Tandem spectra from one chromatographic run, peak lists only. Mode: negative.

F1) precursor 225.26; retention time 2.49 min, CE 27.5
80.96:14 83.01:100
84.08:4 125.04:9
143.10:24 179.59:2
181.04:2 192.13:2
207.04:64 208.08:6
209.07:4

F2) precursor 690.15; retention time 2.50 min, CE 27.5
272.09:12 497.16:5
499.11:100 500.19:18
645.11:2 646.14:3
672.14:2 673.18:2
680.49:2

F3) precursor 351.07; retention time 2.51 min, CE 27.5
263.01:20 264.04:3
289.09:14 290.20:2
307.04:100 308.19:17
333.01:15 334.19:4

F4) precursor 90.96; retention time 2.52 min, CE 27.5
58.95:5 70.97:9
88.96:5 90.95:100

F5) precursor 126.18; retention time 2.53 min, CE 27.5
125.11:21 126.01:100

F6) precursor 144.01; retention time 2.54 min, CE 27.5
99.11:2 125.08:4
126.02:1 143.98:100

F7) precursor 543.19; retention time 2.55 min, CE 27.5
338.11:20 339.11:8
352.15:3 355.09:33
356.19:4 396.28:4
397.16:24 398.16:3
414.10:100 415.00:11
484.18:24 485.05:5
498.26:4 500.10:2
507.27:4 524.35:7
525.08:40 526.12:13
533.51:2

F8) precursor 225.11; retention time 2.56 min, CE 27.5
81.00:18 82.93:100
125.11:9 126.06:2
143.01:23 181.20:4
191.95:2 207.04:68
209.18:8

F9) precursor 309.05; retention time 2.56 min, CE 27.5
265.01:100

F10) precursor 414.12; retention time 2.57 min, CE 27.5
190.00:14 192.11:2
275.16:2 293.08:3
294.15:4 311.11:2
334.14:3 338.26:3
341.24:39 353.10:26
354.11:3 355.05:6
370.10:4 378.15:2
379.22:3 396.18:21
397.12:100 398.22:3

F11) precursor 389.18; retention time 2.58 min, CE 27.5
162.06:13 180.06:5
189.99:4 191.00:4
195.11:100 196.15:11
227.10:5 231.01:8
233.05:20 248.09:14
263.13:43 264.12:9
265.10:22 266.31:6
277.04:12 302.17:34
303.26:5 306.87:10
309.11:50 310.09:8
314.16:9 326.12:4
344.07:11 345.20:20
370.27:16 371.15:10
372.08:5 378.90:4

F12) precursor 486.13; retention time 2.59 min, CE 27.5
190.05:6 192.04:52
249.16:12 251.15:10
293.07:3 295.12:100
332.14:3 376.12:16
425.11:3 441.04:2
442.14:10 467.98:19
469.04:5

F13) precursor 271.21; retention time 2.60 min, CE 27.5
112.99:10 130.99:100
131.97:4 169.15:12
196.02:42 197.08:14
209.19:12 227.13:27
228.08:3 242.95:10
252.18:2 253.13:5

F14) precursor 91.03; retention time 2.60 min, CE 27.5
59.00:7 70.99:7
89.02:4 90.86:100

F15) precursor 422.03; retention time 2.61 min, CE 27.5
334.20:7 341.01:2
377.35:8 378.07:33
405.01:100

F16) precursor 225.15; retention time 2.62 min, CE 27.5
80.93:15 82.94:100
84.04:2 124.96:7
126.04:2 143.11:25
182.04:3 206.26:4
207.08:46 208.14:4
209.17:3

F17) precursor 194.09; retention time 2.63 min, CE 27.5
79.91:100 122.98:8
134.93:3 149.03:2
163.10:3 186.51:9
193.91:6

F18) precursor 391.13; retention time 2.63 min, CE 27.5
195.03:2 196.07:2
231.09:4 232.17:4
233.10:2 234.22:4
245.36:4 246.10:5
248.15:5 249.14:6
263.17:15 264.09:33
265.07:4 271.18:4
289.08:6 290.14:12
293.03:3 307.15:37
308.09:100 309.07:17
310.19:6 375.14:3

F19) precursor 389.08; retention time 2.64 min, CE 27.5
195.06:4 230.06:3
231.04:3 233.11:4
245.22:7 248.08:7
263.09:36 264.12:5
289.18:14 292.18:4
307.11:100 308.10:16
309.16:5 374.18:2

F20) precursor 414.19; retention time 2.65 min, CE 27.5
190.09:7 282.15:4
293.08:4 294.14:2
329.11:3 331.28:2
337.03:3 338.12:37
339.18:2 341.13:15
342.24:2 353.10:10
354.24:12 355.07:100
356.13:6 396.16:15
397.14:47 398.12:6

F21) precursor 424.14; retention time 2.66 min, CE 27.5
379.00:11 406.07:29
407.12:100 408.21:4

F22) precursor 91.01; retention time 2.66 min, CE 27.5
58.90:4 71.01:7
88.93:6 91.05:100

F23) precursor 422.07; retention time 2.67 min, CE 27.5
334.11:6 378.01:36
404.97:100

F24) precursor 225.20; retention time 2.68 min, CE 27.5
80.93:22 82.91:100
83.94:6 124.97:12
143.05:24 179.85:3
181.18:3 182.11:5
192.01:3 207.09:56
208.17:6

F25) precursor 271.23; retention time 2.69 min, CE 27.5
113.05:10 130.95:100
132.13:7 196.03:53
197.19:21 207.34:2
209.19:13 226.55:4
227.21:33 228.15:2
243.16:6 253.11:5

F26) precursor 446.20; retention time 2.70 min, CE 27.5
334.07:6 335.12:4
342.07:2 355.10:3
364.17:12 365.05:4
366.22:81 367.24:17
400.46:4 401.13:17
402.04:24 403.12:7
427.22:4 428.21:29
429.04:100 430.10:23

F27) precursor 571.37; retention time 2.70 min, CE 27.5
409.21:48 410.36:10
451.31:94 452.32:25
481.32:100 482.28:19
493.36:6 511.28:19
512.36:5 523.25:2
527.29:2 528.17:3
535.35:3 553.16:25
554.28:5

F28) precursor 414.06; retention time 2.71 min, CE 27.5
282.20:2 338.08:28
355.11:100 396.23:4

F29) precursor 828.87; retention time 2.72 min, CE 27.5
282.17:2 294.16:5
338.07:33 355.11:12
414.04:100

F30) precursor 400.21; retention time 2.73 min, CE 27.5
190.08:9 191.99:39
207.00:16 382.16:2
383.15:100

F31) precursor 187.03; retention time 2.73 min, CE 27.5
79.90:23 80.89:26
106.95:51 107.95:4
125.04:2 143.10:1
186.89:100

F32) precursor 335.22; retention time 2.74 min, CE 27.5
96.89:78 149.05:18
150.01:2 160.04:9
167.16:5 173.93:3
211.07:11 255.13:100
256.27:14 263.18:5
273.17:7 289.27:5
290.09:3 291.22:28
292.19:4 306.09:2
307.07:47 308.19:8
316.01:8 317.07:91
318.14:15

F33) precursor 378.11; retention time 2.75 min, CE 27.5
334.08:100 335.14:8
360.99:86 362.10:5

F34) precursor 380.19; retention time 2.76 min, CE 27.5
335.03:17 336.14:4
362.05:15 363.11:100
364.11:14

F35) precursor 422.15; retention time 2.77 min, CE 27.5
334.04:3 378.21:13
379.09:2 405.06:100
406.14:12

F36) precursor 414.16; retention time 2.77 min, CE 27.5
282.20:3 338.05:35
355.10:100 396.26:7
397.25:6

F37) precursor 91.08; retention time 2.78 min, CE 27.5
58.99:5 70.99:7
89.00:3 90.85:100

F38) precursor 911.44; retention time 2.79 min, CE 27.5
823.44:8 824.42:5
867.44:100 868.41:41
886.13:2 887.14:3
893.06:4 901.52:7

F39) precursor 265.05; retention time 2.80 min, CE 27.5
149.05:2 149.93:2
150.86:2 152.07:5
160.03:21 160.94:7
172.08:13 173.05:5
178.09:15 179.06:13
181.15:2 189.08:8
191.15:14 192.97:100
193.95:37 205.98:11
220.96:4 222.05:4
223.05:67 223.99:10
230.96:12 235.09:2
237.19:61 238.14:8
247.11:4 249.98:25
251.05:5 265.24:4

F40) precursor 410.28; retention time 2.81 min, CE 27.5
128.00:26 146.00:3
179.09:3 187.14:2
219.26:9 260.13:3
263.12:52 264.18:6
281.08:100 282.25:11
331.08:3 348.32:5
365.26:2 366.15:11
367.39:3 391.03:2
392.22:89 393.22:23

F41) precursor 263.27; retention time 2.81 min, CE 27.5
97.95:100 100.07:11
114.17:2 115.86:96
117.09:3 141.99:33
143.16:3 178.02:6
178.98:12 188.13:10
188.87:3 192.92:8
200.90:4 205.23:2
206.98:6 215.24:3
218.32:5 219.17:8
220.03:9 232.11:5
233.10:4 234.08:2
244.05:7 245.05:6
247.19:3

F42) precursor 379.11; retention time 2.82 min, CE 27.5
217.05:100 218.16:3
334.03:3 335.17:6
361.08:3

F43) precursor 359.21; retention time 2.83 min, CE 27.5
150.93:9 190.11:21
190.94:3 207.07:100
208.13:2 314.16:9
315.27:3 316.11:7
339.92:4 341.28:11
342.05:98 343.13:12

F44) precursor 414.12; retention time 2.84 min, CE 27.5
281.99:3 338.07:38
339.22:2 355.03:100
356.19:2 369.30:2
396.11:8 397.07:9

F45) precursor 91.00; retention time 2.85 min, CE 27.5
58.92:5 71.00:8
88.93:4 91.02:100

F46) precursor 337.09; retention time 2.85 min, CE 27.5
96.98:17 257.13:100
258.20:14 293.21:2
294.14:8 319.11:4

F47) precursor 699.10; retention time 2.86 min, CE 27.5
220.96:14 240.89:3
255.13:6 262.91:5
280.90:14 340.92:83
378.88:2 383.13:100
397.31:2 409.82:3
415.10:3 442.78:45
464.13:3 477.31:4
478.42:3 499.06:2
507.15:3 534.46:4
539.33:6 547.09:3
585.46:3 598.24:4
607.98:2 619.88:3
655.15:4 670.35:3
680.11:13 682.53:3

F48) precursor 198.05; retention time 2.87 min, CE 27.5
180.97:100

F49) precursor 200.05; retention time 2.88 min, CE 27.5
182.07:19 183.01:100

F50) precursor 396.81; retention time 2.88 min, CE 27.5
181.04:3 198.03:100

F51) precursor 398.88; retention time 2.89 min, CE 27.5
197.99:100 198.97:75
200.03:22

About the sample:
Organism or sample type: Rattus norvegicus
Instrument: Thermo Q Exactive Orbitrap
Method: negative mode, reversed phase C18-PFP
Material: brain tissue
Sample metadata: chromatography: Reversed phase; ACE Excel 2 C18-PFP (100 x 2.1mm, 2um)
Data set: Cocaine administration and withdrawal
